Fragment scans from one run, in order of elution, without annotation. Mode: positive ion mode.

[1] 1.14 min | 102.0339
MAJOR (above 50% of base peak) | 84.9598
MODERATE (10-50%) | 56.9654 71.9522
MINOR (below 10%) | 97.0075 74.0603

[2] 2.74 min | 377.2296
MAJOR (above 50% of base peak) | 377.2316
MODERATE (10-50%) | 86.0965
MINOR (below 10%) | 209.1044 197.0923 199.1805 207.1176 245.1922 88.8732

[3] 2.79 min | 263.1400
MAJOR (above 50% of base peak) | 104.0529
MODERATE (10-50%) | 56.0500 61.0111
MINOR (below 10%) | 215.1397 263.1420 74.0604 86.0965 198.1127

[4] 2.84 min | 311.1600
MAJOR (above 50% of base peak) | 225.1101
MODERATE (10-50%) | 265.1593 145.0642 293.1391 68.8911

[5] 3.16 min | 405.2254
MAJOR (above 50% of base peak) | 405.2282
MODERATE (10-50%) | 387.2126
MINOR (below 10%) | 293.0926 151.9523

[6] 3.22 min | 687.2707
MAJOR (above 50% of base peak) | 343.1654
MODERATE (10-50%) | 589.3000 464.2199 465.2230
MINOR (below 10%) | 590.3017 432.1917 466.2328 443.3270 142.0794 428.1379 130.0873 70.0658 72.9649

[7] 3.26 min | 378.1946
MAJOR (above 50% of base peak) | 215.1799
MODERATE (10-50%) | 261.1850
MINOR (below 10%) | 216.1834 133.1013 297.1518 145.1014 119.0858 159.1170 233.1901 279.1953

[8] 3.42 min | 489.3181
MAJOR (above 50% of base peak) | 489.3235
MODERATE (10-50%) | 471.3058 70.0655
MINOR (below 10%) | 177.2094 387.0370 57.9061

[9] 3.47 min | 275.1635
MAJOR (above 50% of base peak) | 147.0804 229.1585 107.0491
MODERATE (10-50%) | 109.1014 173.0964 133.0648 159.0804 95.0858 133.1014 119.0852 216.1386 93.0699 105.0702 67.0547
MINOR (below 10%) | 121.0651 138.0918 171.1172 228.1259 69.0702 173.1339 147.1171 145.1017 229.1223 104.9782 211.1486 121.1007 91.0543 228.0999 65.0554

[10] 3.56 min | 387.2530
MAJOR (above 50% of base peak) | 387.2560 369.2421
MODERATE (10-50%) | 351.2312 95.0854 333.2209 81.0702 221.1332 157.1011
MINOR (below 10%) | 107.0852 197.1324 202.0846 209.1319 185.1180 370.2441 323.2294 121.1015 245.1548 156.1909 91.0542 159.1169 115.0883 70.0455

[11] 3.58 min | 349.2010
MAJOR (above 50% of base peak) | 349.1975 289.1797
MODERATE (10-50%) | 331.1904 243.1747 331.2273 285.1844 303.1945 147.1168 95.0855 133.1011 193.1225 81.0701 105.0700 225.1637 119.0856 175.1122 93.0700 121.1011 107.0856 159.1171 145.1011 267.1743 313.2156
MINOR (below 10%) | 180.1019 157.1014 99.0806 131.0852 169.1019 295.2045 183.1170 161.1324 269.1895 189.1276 69.0704 159.0803 163.1127

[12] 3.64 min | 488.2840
MAJOR (above 50% of base peak) | 196.1081
MODERATE (10-50%) | 178.0975 488.2895
MINOR (below 10%) | 110.0713 184.1082 197.1113 180.1020

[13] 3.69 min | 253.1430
MAJOR (above 50% of base peak) | 253.1419 197.0809 171.1168 193.1228 235.1332
MODERATE (10-50%) | 95.0855 197.1322 157.1015 183.1164 155.0858 105.0700 93.0697 81.0701 207.1390 145.1017 189.1275 119.0858 169.0998 135.0804 133.1012 129.0708 109.1012 135.1165 109.0646 107.0855 149.0958 101.0236 131.0855 177.8917
MINOR (below 10%) | 63.0767

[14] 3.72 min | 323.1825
MAJOR (above 50% of base peak) | 259.0854 277.0957
MODERATE (10-50%) | 323.1846 241.0749
MINOR (below 10%) | 260.0876 278.0979 306.1711 121.1010 259.1307 105.0702 305.1730 241.1564 287.1651 217.1238

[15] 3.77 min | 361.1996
MAJOR (above 50% of base peak) | 319.1881
MODERATE (10-50%) | 320.1922 361.2023
MINOR (below 10%) | 297.0645 123.1174 301.1783 95.0855 161.1216 215.8927 61.0212

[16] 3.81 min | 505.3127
MAJOR (above 50% of base peak) | 505.3126
MINOR (below 10%) | 107.0859 86.0965 156.1523 339.2375 128.0447 127.8892 126.0910 63.9357

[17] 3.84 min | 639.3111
MAJOR (above 50% of base peak) | 345.1550 224.0660 212.0659
MODERATE (10-50%) | 389.1447 514.2287 470.2390 639.3124
MINOR (below 10%) | 346.1563 515.2356 337.1517

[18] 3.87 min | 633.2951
MAJOR (above 50% of base peak) | 383.1267
MODERATE (10-50%) | 508.2075 401.1392 633.2995
MINOR (below 10%) | 384.1283 254.0681 134.0976 181.1729 56.0737

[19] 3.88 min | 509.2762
MAJOR (above 50% of base peak) | 180.1019
MODERATE (10-50%) | 144.0807 168.1019
MINOR (below 10%) | 217.0967 181.1051 293.1856 305.1869

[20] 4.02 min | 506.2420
MAJOR (above 50% of base peak) | 483.2262
MODERATE (10-50%) | 465.2136 401.2017 484.2321 419.2123
MINOR (below 10%) | 171.0919 437.2216 443.3141 84.9598 121.1014

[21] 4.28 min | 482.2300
MAJOR (above 50% of base peak) | 313.1542
MODERATE (10-50%) | 285.1594 180.1024 314.1573 106.0652 166.0862
MINOR (below 10%) | 148.0757

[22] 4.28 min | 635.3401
MAJOR (above 50% of base peak) | 331.1627
MODERATE (10-50%) | 202.0839 148.0733 206.0791 327.1682 204.0639
MINOR (below 10%) | 332.1653 331.2029

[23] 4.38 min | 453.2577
MAJOR (above 50% of base peak) | 453.2579
MODERATE (10-50%) | 133.1010 93.0701 83.0857 81.0704
MINOR (below 10%) | 109.1009 145.1012 147.1173 121.1011 135.1175 95.0855 161.1317 157.1019 159.1176 119.0854 97.0651 123.1171 175.1171 209.7872 157.0204 87.0960 91.0547 297.8507 218.0573 54.9652

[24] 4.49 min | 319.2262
MAJOR (above 50% of base peak) | 273.2211 319.2240 255.2111
MODERATE (10-50%) | 301.2158 109.1012 151.1120 159.1173 133.1012 149.0964 194.1179 145.1015 163.1116 217.1585 147.1166 81.0700
MINOR (below 10%) | 199.1486 95.0856 91.0543 131.0857 273.1868 69.0703 173.1331 123.1168 163.0759 119.0858 245.2273 193.1225 93.0703 105.0696 205.1226 121.1013 107.0492 157.1016 274.2252 67.0545 83.0859

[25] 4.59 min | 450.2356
MAJOR (above 50% of base peak) | 450.2364 146.0577 191.0556
MODERATE (10-50%) | 281.1623 325.1528 192.0625
MINOR (below 10%) | 132.0422 95.0857 282.1648 83.0859 93.0701 135.1173 159.1183 107.0860 185.1327 419.3414 210.9149 81.0705 145.1023

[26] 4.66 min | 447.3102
MAJOR (above 50% of base peak) | 429.2998 147.1168 447.3136 263.1644 411.2890 165.1275
MODERATE (10-50%) | 75.0265 95.0858 123.1169 265.1799 107.0856 109.1013 81.0700 105.0701 69.0703 235.1701 121.1013 145.1011 109.0650 119.0856 133.1009 169.0864 93.0701 159.1171
MINOR (below 10%) | 430.3034 137.1326 185.1324 135.1168 92.0530 199.1485 173.1336 67.0544 247.1701 151.0762 437.2218 131.0853

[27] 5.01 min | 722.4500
MAJOR (above 50% of base peak) | 180.1020
MODERATE (10-50%) | 430.2687 305.1859 168.1013
MINOR (below 10%) | 632.7298 427.0217 205.2572 123.8488 83.9170

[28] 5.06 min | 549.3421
MAJOR (above 50% of base peak) | 180.1020
MODERATE (10-50%) | 257.1648 134.0968
MINOR (below 10%) | 366.8535

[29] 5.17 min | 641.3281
MAJOR (above 50% of base peak) | 224.0660 337.1499
MODERATE (10-50%) | 212.0660 315.1674 349.1503
MINOR (below 10%) | 338.1537 225.0699

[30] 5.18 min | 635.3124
MAJOR (above 50% of base peak) | 349.1438
MODERATE (10-50%) | 367.1542 224.0601 331.1368 510.2299
MINOR (below 10%) | 385.1431 462.3219 180.1023 456.2183 350.1479 242.0706 206.0492 463.3246 343.1420

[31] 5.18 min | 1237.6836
MAJOR (above 50% of base peak) | 224.0660 315.1682 337.1503 202.0836
MODERATE (10-50%) | 212.0660 327.1698 148.0739 619.3477
MINOR (below 10%) | 641.3322 349.1508 638.2286 239.0487 614.7819 316.1732 785.0026 342.0152 509.9327 107.9009

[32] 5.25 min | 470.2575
MAJOR (above 50% of base peak) | 447.2420
MODERATE (10-50%) | 429.2316 171.1380 448.2452
MINOR (below 10%) | 180.1023 430.2343 80.9480

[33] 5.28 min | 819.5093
MAJOR (above 50% of base peak) | 447.2414
MODERATE (10-50%) | 429.2324 448.2434
MINOR (below 10%) | 394.9603 279.9448 207.2391 62.9984 54.9089

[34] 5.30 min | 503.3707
MAJOR (above 50% of base peak) | 503.3698 435.2448
MINOR (below 10%) | 109.1018 90.9769 195.7738 105.0576 96.0524

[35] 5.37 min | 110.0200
MAJOR (above 50% of base peak) | 87.0042
MODERATE (10-50%) | 67.0546 96.0094 77.9991 88.0042
MINOR (below 10%) | 81.0701 97.0098 86.0064

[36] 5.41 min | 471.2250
MAJOR (above 50% of base peak) | 435.2484 80.9481
MODERATE (10-50%) | 447.2428 465.2538 413.2663 448.2460
MINOR (below 10%) | 436.2513 466.2583 453.2975 429.2305

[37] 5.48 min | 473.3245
MAJOR (above 50% of base peak) | 473.3242
MODERATE (10-50%) | 95.0857
MINOR (below 10%) | 445.2239 149.0955 107.0856 99.9724 327.1108 83.8857 171.1155 122.0057 69.0702 56.8988

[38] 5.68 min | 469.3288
MAJOR (above 50% of base peak) | 413.0724 450.2667

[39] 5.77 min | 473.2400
MAJOR (above 50% of base peak) | 80.9481
MODERATE (10-50%) | 437.2617 82.9451 449.2591
MINOR (below 10%) | 473.2385 450.2629 431.2468 432.2493 413.2358

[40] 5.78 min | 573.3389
MAJOR (above 50% of base peak) | 202.0839 315.1676
MODERATE (10-50%) | 327.1678 148.0733 146.0576
MINOR (below 10%) | 573.3448 203.0881 316.1727 281.1635 184.0741

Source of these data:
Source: Rattus norvegicus
Mass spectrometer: Q Exactive
Preparation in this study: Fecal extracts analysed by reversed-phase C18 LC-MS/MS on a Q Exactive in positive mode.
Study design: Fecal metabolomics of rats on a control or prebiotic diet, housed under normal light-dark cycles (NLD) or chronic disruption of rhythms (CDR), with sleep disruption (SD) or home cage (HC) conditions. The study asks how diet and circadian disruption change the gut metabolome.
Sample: treatment: prebiotic diet; material: feces; setting: normal light-dark cycle
Project: ONR Primary - Rat - fecal
